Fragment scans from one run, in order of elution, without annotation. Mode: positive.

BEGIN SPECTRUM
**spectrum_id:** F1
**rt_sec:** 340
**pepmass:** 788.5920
| Peak | m/e | Height |
| --- | --- | --- |
| 1 | 184.0733 | 15.5 |
| 2 | 730.5375 | 100.0 |
| 3 | 788.5895 | 21.5 |
END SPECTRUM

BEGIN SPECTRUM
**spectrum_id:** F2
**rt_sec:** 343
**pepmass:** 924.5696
| Peak | m/e | Height |
| --- | --- | --- |
| 1 | 184.0738 | 10.2 |
| 2 | 730.5345 | 100.0 |
| 3 | 924.5683 | 24.2 |
END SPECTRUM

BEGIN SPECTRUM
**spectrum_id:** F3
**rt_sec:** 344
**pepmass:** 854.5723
| Peak | m/e | Height |
| --- | --- | --- |
| 1 | 184.0737 | 18.1 |
| 2 | 577.5187 | 16.5 |
| 3 | 837.5492 | 2.2 |
| 4 | 851.8283 | 0.9 |
| 5 | 854.5678 | 100.0 |
END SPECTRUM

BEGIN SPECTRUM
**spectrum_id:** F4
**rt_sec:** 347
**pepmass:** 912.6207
| Peak | m/e | Height |
| --- | --- | --- |
| 1 | 184.0726 | 11.9 |
| 2 | 718.5356 | 17.9 |
| 3 | 854.5639 | 100.0 |
| 4 | 912.6180 | 19.4 |
END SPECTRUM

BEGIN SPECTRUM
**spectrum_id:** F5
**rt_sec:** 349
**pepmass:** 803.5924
| Peak | m/e | Height |
| --- | --- | --- |
| 1 | 184.0727 | 5.0 |
| 2 | 219.1747 | 100.0 |
| 3 | 220.1778 | 80.6 |
| 4 | 221.1807 | 19.3 |
| 5 | 620.4750 | 20.7 |
| 6 | 744.4612 | 22.5 |
| 7 | 786.5280 | 31.3 |
END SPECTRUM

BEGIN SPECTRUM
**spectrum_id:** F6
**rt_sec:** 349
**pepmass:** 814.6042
| Peak | m/e | Height |
| --- | --- | --- |
| 1 | 184.0737 | 15.5 |
| 2 | 756.5529 | 100.0 |
| 3 | 814.5976 | 23.8 |
END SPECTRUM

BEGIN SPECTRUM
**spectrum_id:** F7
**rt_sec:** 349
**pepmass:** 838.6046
| Peak | m/e | Height |
| --- | --- | --- |
| 1 | 184.0741 | 13.2 |
| 2 | 780.5534 | 100.0 |
| 3 | 838.6071 | 14.7 |
END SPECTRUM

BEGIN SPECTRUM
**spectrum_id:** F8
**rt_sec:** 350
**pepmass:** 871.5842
| Peak | m/e | Height |
| --- | --- | --- |
| 1 | 88.0772 | 8.8 |
| 2 | 184.0729 | 6.5 |
| 3 | 703.5636 | 10.5 |
| 4 | 703.5961 | 9.1 |
| 5 | 756.5507 | 18.1 |
| 6 | 756.5905 | 2.5 |
| 7 | 774.5165 | 6.8 |
| 8 | 780.5518 | 11.8 |
| 9 | 780.5789 | 9.6 |
| 10 | 803.5722 | 3.5 |
| 11 | 811.5071 | 2.6 |
| 12 | 812.4636 | 3.9 |
| 13 | 813.7057 | 7.8 |
| 14 | 871.5798 | 100.0 |
END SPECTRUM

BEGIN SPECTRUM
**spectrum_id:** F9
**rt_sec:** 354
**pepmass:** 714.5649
| Peak | m/e | Height |
| --- | --- | --- |
| 1 | 184.0730 | 42.3 |
| 2 | 542.4926 | 25.3 |
| 3 | 573.4883 | 10.7 |
| 4 | 666.4832 | 43.5 |
| 5 | 703.5703 | 100.0 |
| 6 | 704.5734 | 7.0 |
END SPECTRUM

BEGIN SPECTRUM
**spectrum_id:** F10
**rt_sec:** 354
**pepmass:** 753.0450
| Peak | m/e | Height |
| --- | --- | --- |
| 1 | 184.0729 | 44.8 |
| 2 | 542.4888 | 17.9 |
| 3 | 619.4694 | 19.5 |
| 4 | 666.4822 | 29.8 |
| 5 | 703.5740 | 66.2 |
| 6 | 725.5534 | 100.0 |
| 7 | 726.5593 | 9.5 |
| 8 | 743.4595 | 13.9 |
END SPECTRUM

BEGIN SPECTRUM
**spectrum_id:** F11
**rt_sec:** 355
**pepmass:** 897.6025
| Peak | m/e | Height |
| --- | --- | --- |
| 1 | 184.0733 | 19.7 |
| 2 | 703.5727 | 100.0 |
| 3 | 897.5999 | 18.2 |
END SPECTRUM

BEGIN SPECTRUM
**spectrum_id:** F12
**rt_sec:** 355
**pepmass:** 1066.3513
| Peak | m/e | Height |
| --- | --- | --- |
| 1 | 184.0739 | 27.9 |
| 2 | 542.4944 | 8.5 |
| 3 | 666.4857 | 16.9 |
| 4 | 667.4844 | 5.9 |
| 5 | 703.5754 | 100.0 |
| 6 | 704.5762 | 42.4 |
| 7 | 725.5581 | 85.3 |
| 8 | 726.5643 | 37.3 |
| 9 | 1066.3478 | 40.8 |
END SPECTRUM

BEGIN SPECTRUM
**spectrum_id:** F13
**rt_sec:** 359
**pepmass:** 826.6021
| Peak | m/e | Height |
| --- | --- | --- |
| 1 | 184.0734 | 16.5 |
| 2 | 768.5521 | 100.0 |
| 3 | 826.5969 | 37.0 |
END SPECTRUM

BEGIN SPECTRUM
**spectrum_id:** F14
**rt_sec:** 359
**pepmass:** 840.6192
| Peak | m/e | Height |
| --- | --- | --- |
| 1 | 184.0741 | 12.7 |
| 2 | 782.5660 | 100.0 |
| 3 | 840.6204 | 14.0 |
END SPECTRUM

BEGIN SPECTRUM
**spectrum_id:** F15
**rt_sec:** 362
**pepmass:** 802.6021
| Peak | m/e | Height |
| --- | --- | --- |
| 1 | 184.0743 | 15.2 |
| 2 | 619.4668 | 8.6 |
| 3 | 743.4575 | 9.5 |
| 4 | 744.5536 | 100.0 |
END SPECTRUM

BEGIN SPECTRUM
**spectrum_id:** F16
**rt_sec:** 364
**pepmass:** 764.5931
| Peak | m/e | Height |
| --- | --- | --- |
| 1 | 184.0738 | 30.5 |
| 2 | 337.2748 | 9.2 |
| 3 | 623.5035 | 100.0 |
| 4 | 706.5389 | 80.8 |
END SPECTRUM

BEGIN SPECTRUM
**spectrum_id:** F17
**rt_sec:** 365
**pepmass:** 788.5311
| Peak | m/e | Height |
| --- | --- | --- |
| 1 | 184.0731 | 39.9 |
| 2 | 603.5315 | 87.7 |
| 3 | 647.5032 | 20.6 |
| 4 | 728.5244 | 10.9 |
| 5 | 729.4830 | 4.3 |
| 6 | 729.5861 | 7.1 |
| 7 | 730.5894 | 100.0 |
END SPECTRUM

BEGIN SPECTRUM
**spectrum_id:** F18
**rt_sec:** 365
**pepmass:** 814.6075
| Peak | m/e | Height |
| --- | --- | --- |
| 1 | 184.0742 | 17.0 |
| 2 | 628.5381 | 5.6 |
| 3 | 629.5413 | 27.5 |
| 4 | 673.5200 | 7.2 |
| 5 | 756.5546 | 100.0 |
END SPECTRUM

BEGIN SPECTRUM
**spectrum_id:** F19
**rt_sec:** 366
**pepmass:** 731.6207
| Peak | m/e | Height |
| --- | --- | --- |
| 1 | 184.0744 | 100.0 |
| 2 | 185.0770 | 31.7 |
| 3 | 186.0783 | 12.5 |
| 4 | 713.5861 | 4.8 |
END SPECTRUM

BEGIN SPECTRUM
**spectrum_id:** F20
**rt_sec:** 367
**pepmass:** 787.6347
| Peak | m/e | Height |
| --- | --- | --- |
| 1 | 184.0732 | 32.8 |
| 2 | 727.5720 | 17.3 |
| 3 | 729.5869 | 100.0 |
END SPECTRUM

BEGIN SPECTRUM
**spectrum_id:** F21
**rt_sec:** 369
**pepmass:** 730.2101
| Peak | m/e | Height |
| --- | --- | --- |
| 1 | 184.0736 | 100.0 |
| 2 | 185.0771 | 11.8 |
END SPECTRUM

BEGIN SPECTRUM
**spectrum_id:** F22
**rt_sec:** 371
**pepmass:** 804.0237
| Peak | m/e | Height |
| --- | --- | --- |
| 1 | 184.0728 | 88.8 |
| 2 | 185.0776 | 10.2 |
| 3 | 621.4781 | 9.4 |
| 4 | 745.4767 | 7.1 |
| 5 | 782.5686 | 80.8 |
| 6 | 783.5694 | 100.0 |
| 7 | 784.5716 | 38.9 |
END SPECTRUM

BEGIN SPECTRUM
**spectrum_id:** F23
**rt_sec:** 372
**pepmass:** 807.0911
| Peak | m/e | Height |
| --- | --- | --- |
| 1 | 86.0978 | 4.1 |
| 2 | 125.0003 | 9.3 |
| 3 | 184.0734 | 100.0 |
| 4 | 185.0757 | 12.4 |
| 5 | 803.9806 | 5.0 |
| 6 | 804.9820 | 5.1 |
END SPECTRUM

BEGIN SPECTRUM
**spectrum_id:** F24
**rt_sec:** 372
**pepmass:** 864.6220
| Peak | m/e | Height |
| --- | --- | --- |
| 1 | 184.0738 | 12.1 |
| 2 | 806.5668 | 100.0 |
| 3 | 864.6202 | 12.7 |
END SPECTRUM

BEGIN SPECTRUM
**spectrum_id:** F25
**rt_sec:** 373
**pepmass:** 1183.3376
| Peak | m/e | Height |
| --- | --- | --- |
| 1 | 184.0725 | 29.6 |
| 2 | 717.5915 | 92.5 |
| 3 | 718.5960 | 47.5 |
| 4 | 766.5822 | 15.2 |
| 5 | 767.5810 | 18.9 |
| 6 | 782.5713 | 47.0 |
| 7 | 783.5719 | 34.9 |
| 8 | 784.5737 | 19.8 |
| 9 | 804.5511 | 25.0 |
| 10 | 806.5665 | 100.0 |
| 11 | 807.5692 | 25.2 |
| 12 | 828.5493 | 22.1 |
| 13 | 828.5782 | 20.5 |
| 14 | 1183.3292 | 62.1 |
END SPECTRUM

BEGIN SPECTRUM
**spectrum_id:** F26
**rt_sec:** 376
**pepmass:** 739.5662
| Peak | m/e | Height |
| --- | --- | --- |
| 1 | 184.0728 | 2.0 |
| 2 | 556.4885 | 6.6 |
| 3 | 556.5176 | 11.9 |
| 4 | 680.4785 | 10.4 |
| 5 | 680.5045 | 9.2 |
| 6 | 680.5339 | 3.9 |
| 7 | 739.5729 | 100.0 |
END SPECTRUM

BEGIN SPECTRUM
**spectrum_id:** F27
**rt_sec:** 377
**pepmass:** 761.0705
| Peak | m/e | Height |
| --- | --- | --- |
| 1 | 124.9998 | 5.2 |
| 2 | 184.0738 | 100.0 |
| 3 | 185.0767 | 36.9 |
| 4 | 186.0780 | 18.6 |
END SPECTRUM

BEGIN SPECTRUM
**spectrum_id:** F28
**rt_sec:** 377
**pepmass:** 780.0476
| Peak | m/e | Height |
| --- | --- | --- |
| 1 | 184.0737 | 69.2 |
| 2 | 185.0760 | 9.0 |
| 3 | 597.4840 | 9.2 |
| 4 | 721.4794 | 14.1 |
| 5 | 758.5671 | 60.7 |
| 6 | 759.5737 | 100.0 |
| 7 | 760.5743 | 46.7 |
END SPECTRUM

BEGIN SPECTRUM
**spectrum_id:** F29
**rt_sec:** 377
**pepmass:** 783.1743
| Peak | m/e | Height |
| --- | --- | --- |
| 1 | 125.0005 | 7.8 |
| 2 | 184.0739 | 100.0 |
| 3 | 185.0765 | 19.3 |
| 4 | 781.0654 | 7.4 |
END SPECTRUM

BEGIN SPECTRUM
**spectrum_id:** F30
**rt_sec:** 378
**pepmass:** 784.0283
| Peak | m/e | Height |
| --- | --- | --- |
| 1 | 125.0002 | 5.5 |
| 2 | 184.0737 | 100.0 |
| 3 | 185.0765 | 22.8 |
END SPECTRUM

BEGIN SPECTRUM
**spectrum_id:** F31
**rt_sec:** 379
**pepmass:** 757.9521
| Peak | m/e | Height |
| --- | --- | --- |
| 1 | 124.9998 | 8.1 |
| 2 | 184.0733 | 100.0 |
| 3 | 496.3388 | 4.7 |
| 4 | 756.1381 | 12.1 |
END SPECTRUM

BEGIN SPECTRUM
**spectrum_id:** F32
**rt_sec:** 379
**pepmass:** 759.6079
| Peak | m/e | Height |
| --- | --- | --- |
| 1 | 86.0975 | 5.0 |
| 2 | 124.9999 | 12.1 |
| 3 | 184.0725 | 100.0 |
| 4 | 184.8530 | 8.1 |
| 5 | 184.9618 | 8.4 |
| 6 | 185.0746 | 37.7 |
| 7 | 496.3360 | 4.2 |
| 8 | 497.3419 | 6.8 |
| 9 | 576.5026 | 4.1 |
| 10 | 757.1384 | 22.7 |
END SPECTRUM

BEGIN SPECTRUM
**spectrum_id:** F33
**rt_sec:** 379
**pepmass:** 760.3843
| Peak | m/e | Height |
| --- | --- | --- |
| 1 | 124.9997 | 7.3 |
| 2 | 184.0730 | 100.0 |
| 3 | 185.0755 | 49.4 |
| 4 | 186.0773 | 27.3 |
| 5 | 758.1352 | 12.3 |
END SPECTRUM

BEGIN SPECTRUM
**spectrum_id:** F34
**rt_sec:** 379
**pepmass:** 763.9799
| Peak | m/e | Height |
| --- | --- | --- |
| 1 | 184.0726 | 5.0 |
| 2 | 579.5323 | 20.3 |
| 3 | 623.5016 | 100.0 |
END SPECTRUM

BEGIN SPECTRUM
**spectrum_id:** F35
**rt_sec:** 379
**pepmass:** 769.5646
| Peak | m/e | Height |
| --- | --- | --- |
| 1 | 184.0732 | 12.3 |
| 2 | 579.5328 | 10.5 |
| 3 | 580.5379 | 100.0 |
| 4 | 597.4874 | 5.2 |
| 5 | 721.4802 | 7.4 |
| 6 | 752.5504 | 7.0 |
| 7 | 758.5665 | 49.2 |
| 8 | 759.5678 | 5.3 |
| 9 | 769.5725 | 27.3 |
END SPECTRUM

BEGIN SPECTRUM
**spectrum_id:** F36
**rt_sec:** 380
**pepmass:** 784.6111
| Peak | m/e | Height |
| --- | --- | --- |
| 1 | 124.9995 | 4.5 |
| 2 | 184.0733 | 100.0 |
| 3 | 185.0760 | 41.3 |
| 4 | 186.0777 | 17.1 |
| 5 | 782.0572 | 10.5 |
END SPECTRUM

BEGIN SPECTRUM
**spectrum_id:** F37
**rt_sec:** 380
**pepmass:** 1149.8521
| Peak | m/e | Height |
| --- | --- | --- |
| 1 | 184.0724 | 12.0 |
| 2 | 758.5687 | 100.0 |
| 3 | 759.5724 | 56.3 |
| 4 | 760.5764 | 7.2 |
| 5 | 780.5482 | 6.8 |
| 6 | 781.5529 | 7.7 |
| 7 | 782.5662 | 52.7 |
| 8 | 783.5706 | 27.6 |
| 9 | 1149.8463 | 5.6 |
END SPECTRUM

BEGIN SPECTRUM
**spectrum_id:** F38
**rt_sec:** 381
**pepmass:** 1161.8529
| Peak | m/e | Height |
| --- | --- | --- |
| 1 | 184.0732 | 13.5 |
| 2 | 758.5648 | 100.0 |
| 3 | 759.5720 | 25.3 |
| 4 | 780.5533 | 6.6 |
| 5 | 781.5579 | 10.8 |
| 6 | 782.5671 | 44.3 |
| 7 | 783.5667 | 24.3 |
| 8 | 806.5652 | 8.0 |
| 9 | 808.5828 | 29.0 |
| 10 | 1161.8391 | 8.3 |
END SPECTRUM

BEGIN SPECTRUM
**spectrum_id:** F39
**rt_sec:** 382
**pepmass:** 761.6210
| Peak | m/e | Height |
| --- | --- | --- |
| 1 | 184.0738 | 100.0 |
| 2 | 185.0767 | 48.8 |
| 3 | 186.0781 | 36.7 |
| 4 | 187.0805 | 5.5 |
| 5 | 759.1375 | 7.6 |
END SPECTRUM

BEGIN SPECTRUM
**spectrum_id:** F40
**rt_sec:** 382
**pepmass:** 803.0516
| Peak | m/e | Height |
| --- | --- | --- |
| 1 | 184.0740 | 8.5 |
| 2 | 478.3293 | 9.2 |
| 3 | 479.3336 | 3.9 |
| 4 | 502.3337 | 6.2 |
| 5 | 503.3357 | 2.7 |
| 6 | 504.3436 | 3.0 |
| 7 | 526.3284 | 3.1 |
| 8 | 552.3398 | 2.9 |
| 9 | 553.3474 | 2.2 |
| 10 | 674.9281 | 3.2 |
| 11 | 782.5610 | 7.2 |
| 12 | 782.5933 | 2.4 |
| 13 | 797.5144 | 3.3 |
| 14 | 803.0565 | 100.0 |
END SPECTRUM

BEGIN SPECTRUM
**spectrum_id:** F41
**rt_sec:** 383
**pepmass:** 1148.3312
| Peak | m/e | Height |
| --- | --- | --- |
| 1 | 184.0728 | 15.2 |
| 2 | 721.4856 | 10.3 |
| 3 | 746.5739 | 8.9 |
| 4 | 758.5677 | 100.0 |
| 5 | 759.5735 | 15.1 |
| 6 | 780.5506 | 97.9 |
| 7 | 781.5381 | 10.1 |
| 8 | 784.5816 | 4.2 |
| 9 | 808.5798 | 18.1 |
| 10 | 1148.3315 | 26.3 |
END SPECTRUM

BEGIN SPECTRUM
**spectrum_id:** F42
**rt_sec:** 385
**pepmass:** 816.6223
| Peak | m/e | Height |
| --- | --- | --- |
| 1 | 184.0733 | 16.3 |
| 2 | 758.5665 | 100.0 |
END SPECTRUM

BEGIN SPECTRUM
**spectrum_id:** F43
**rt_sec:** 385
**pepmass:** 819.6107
| Peak | m/e | Height |
| --- | --- | --- |
| 1 | 184.0724 | 21.3 |
| 2 | 185.0763 | 3.7 |
| 3 | 647.4949 | 4.5 |
| 4 | 758.5703 | 4.3 |
| 5 | 760.5795 | 6.9 |
| 6 | 761.5717 | 61.3 |
| 7 | 771.4991 | 3.8 |
| 8 | 784.5896 | 5.2 |
| 9 | 806.5530 | 3.7 |
| 10 | 807.5558 | 3.4 |
| 11 | 808.5859 | 15.4 |
| 12 | 819.6107 | 100.0 |
END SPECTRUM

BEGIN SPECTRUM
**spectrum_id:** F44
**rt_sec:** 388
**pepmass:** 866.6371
| Peak | m/e | Height |
| --- | --- | --- |
| 1 | 184.0729 | 11.2 |
| 2 | 808.5822 | 100.0 |
| 3 | 866.6356 | 15.9 |
END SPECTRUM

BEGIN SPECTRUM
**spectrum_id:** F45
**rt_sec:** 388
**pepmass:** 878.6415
| Peak | m/e | Height |
| --- | --- | --- |
| 1 | 184.0732 | 10.2 |
| 2 | 820.5796 | 100.0 |
| 3 | 878.6318 | 21.7 |
END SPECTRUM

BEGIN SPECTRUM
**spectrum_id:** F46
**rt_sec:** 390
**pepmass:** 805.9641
| Peak | m/e | Height |
| --- | --- | --- |
| 1 | 184.0732 | 63.3 |
| 2 | 185.0752 | 5.1 |
| 3 | 623.5019 | 10.8 |
| 4 | 747.4951 | 11.7 |
| 5 | 747.5649 | 7.8 |
| 6 | 784.5844 | 91.7 |
| 7 | 785.5896 | 100.0 |
| 8 | 786.5888 | 27.4 |
END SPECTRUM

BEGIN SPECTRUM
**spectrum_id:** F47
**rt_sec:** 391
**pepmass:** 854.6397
| Peak | m/e | Height |
| --- | --- | --- |
| 1 | 184.0732 | 13.6 |
| 2 | 796.5833 | 100.0 |
END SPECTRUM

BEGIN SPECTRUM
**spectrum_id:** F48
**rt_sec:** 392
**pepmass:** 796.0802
| Peak | m/e | Height |
| --- | --- | --- |
| 1 | 184.0739 | 100.0 |
| 2 | 579.5361 | 11.0 |
| 3 | 580.5398 | 5.2 |
| 4 | 623.5027 | 6.8 |
| 5 | 624.5005 | 5.2 |
| 6 | 747.4930 | 7.9 |
| 7 | 784.5820 | 40.6 |
| 8 | 785.5854 | 47.2 |
END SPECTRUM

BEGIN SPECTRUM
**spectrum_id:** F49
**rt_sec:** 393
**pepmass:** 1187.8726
| Peak | m/e | Height |
| --- | --- | --- |
| 1 | 184.0723 | 9.6 |
| 2 | 766.5728 | 13.4 |
| 3 | 767.5728 | 5.0 |
| 4 | 772.5817 | 12.1 |
| 5 | 773.5858 | 9.0 |
| 6 | 782.5640 | 4.9 |
| 7 | 784.5817 | 100.0 |
| 8 | 785.5883 | 32.5 |
| 9 | 806.5659 | 40.4 |
| 10 | 807.5632 | 24.6 |
| 11 | 808.5812 | 37.5 |
| 12 | 809.5784 | 9.1 |
| 13 | 1187.8569 | 30.2 |
END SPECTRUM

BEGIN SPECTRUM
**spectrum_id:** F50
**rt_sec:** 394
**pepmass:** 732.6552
| Peak | m/e | Height |
| --- | --- | --- |
| 1 | 125.0005 | 5.4 |
| 2 | 184.0740 | 100.0 |
| 3 | 185.0767 | 36.4 |
| 4 | 714.5981 | 10.3 |
| 5 | 730.2584 | 7.1 |
END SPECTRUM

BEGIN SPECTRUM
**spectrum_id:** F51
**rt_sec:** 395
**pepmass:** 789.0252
| Peak | m/e | Height |
| --- | --- | --- |
| 1 | 146.9820 | 6.4 |
| 2 | 184.0737 | 51.7 |
| 3 | 185.0780 | 16.9 |
| 4 | 186.0774 | 15.6 |
| 5 | 604.5344 | 5.9 |
| 6 | 605.4860 | 16.6 |
| 7 | 605.5158 | 4.2 |
| 8 | 606.5028 | 5.8 |
| 9 | 729.4838 | 100.0 |
| 10 | 730.4838 | 49.6 |
| 11 | 731.6082 | 45.8 |
| 12 | 786.0277 | 6.3 |
| 13 | 786.5869 | 9.6 |
END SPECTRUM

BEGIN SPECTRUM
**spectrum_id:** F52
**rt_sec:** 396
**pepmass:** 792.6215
| Peak | m/e | Height |
| --- | --- | --- |
| 1 | 184.0736 | 100.0 |
| 2 | 651.5320 | 14.4 |
| 3 | 734.5685 | 62.5 |
| 4 | 784.5804 | 10.6 |
| 5 | 790.0482 | 5.5 |
END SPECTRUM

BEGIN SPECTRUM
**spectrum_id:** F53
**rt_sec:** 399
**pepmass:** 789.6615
| Peak | m/e | Height |
| --- | --- | --- |
| 1 | 184.0739 | 57.7 |
| 2 | 604.5397 | 4.3 |
| 3 | 606.4838 | 6.1 |
| 4 | 730.4859 | 31.9 |
| 5 | 731.6043 | 100.0 |
| 6 | 772.5742 | 6.9 |
END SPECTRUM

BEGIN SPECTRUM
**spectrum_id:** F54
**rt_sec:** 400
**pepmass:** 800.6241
| Peak | m/e | Height |
| --- | --- | --- |
| 1 | 184.0739 | 19.2 |
| 2 | 742.5742 | 100.0 |
| 3 | 800.6158 | 29.6 |
END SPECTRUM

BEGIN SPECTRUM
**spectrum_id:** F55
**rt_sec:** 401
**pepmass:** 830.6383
| Peak | m/e | Height |
| --- | --- | --- |
| 1 | 184.0741 | 15.1 |
| 2 | 647.4984 | 4.1 |
| 3 | 771.4938 | 5.1 |
| 4 | 772.5849 | 100.0 |
END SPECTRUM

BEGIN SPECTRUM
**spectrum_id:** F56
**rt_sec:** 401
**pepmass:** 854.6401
| Peak | m/e | Height |
| --- | --- | --- |
| 1 | 184.0736 | 11.5 |
| 2 | 796.5887 | 100.0 |
| 3 | 854.6367 | 27.6 |
END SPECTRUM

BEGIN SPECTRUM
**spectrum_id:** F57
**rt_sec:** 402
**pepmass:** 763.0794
| Peak | m/e | Height |
| --- | --- | --- |
| 1 | 125.0002 | 4.2 |
| 2 | 184.0737 | 100.0 |
| 3 | 185.0765 | 31.4 |
| 4 | 186.0777 | 15.0 |
END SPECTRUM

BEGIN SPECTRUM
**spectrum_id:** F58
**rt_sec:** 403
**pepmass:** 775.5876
| Peak | m/e | Height |
| --- | --- | --- |
| 1 | 184.0730 | 17.3 |
| 2 | 385.2739 | 86.0 |
| 3 | 386.2778 | 100.0 |
| 4 | 390.2759 | 48.3 |
| 5 | 391.2789 | 39.7 |
| 6 | 508.2828 | 4.3 |
| 7 | 509.2841 | 6.2 |
| 8 | 634.5269 | 53.6 |
| 9 | 757.5393 | 5.0 |
| 10 | 760.5844 | 15.9 |
| 11 | 761.5831 | 8.4 |
| 12 | 768.5953 | 7.4 |
| 13 | 772.5867 | 9.3 |
| 14 | 773.5834 | 7.9 |
END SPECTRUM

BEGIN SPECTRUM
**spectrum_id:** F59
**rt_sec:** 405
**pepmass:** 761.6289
| Peak | m/e | Height |
| --- | --- | --- |
| 1 | 86.0981 | 5.0 |
| 2 | 125.0006 | 11.8 |
| 3 | 184.0736 | 100.0 |
| 4 | 184.8510 | 5.6 |
| 5 | 184.9632 | 7.5 |
| 6 | 185.0758 | 41.5 |
| 7 | 496.3391 | 4.6 |
| 8 | 497.3430 | 6.1 |
| 9 | 578.5220 | 4.3 |
| 10 | 759.1490 | 22.5 |
END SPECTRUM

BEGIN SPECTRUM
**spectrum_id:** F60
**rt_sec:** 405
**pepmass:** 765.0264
| Peak | m/e | Height |
| --- | --- | --- |
| 1 | 124.9991 | 4.3 |
| 2 | 184.0731 | 100.0 |
| 3 | 185.0767 | 45.6 |
| 4 | 186.0775 | 47.5 |
| 5 | 187.0812 | 13.0 |
| 6 | 579.5357 | 18.6 |
| 7 | 580.5383 | 9.6 |
| 8 | 761.5908 | 22.4 |
END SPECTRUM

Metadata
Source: Homo sapiens
Sample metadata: method: positive mode QTOF; clinical group: bipolar disorder (type I); material: fasted plasma
Study: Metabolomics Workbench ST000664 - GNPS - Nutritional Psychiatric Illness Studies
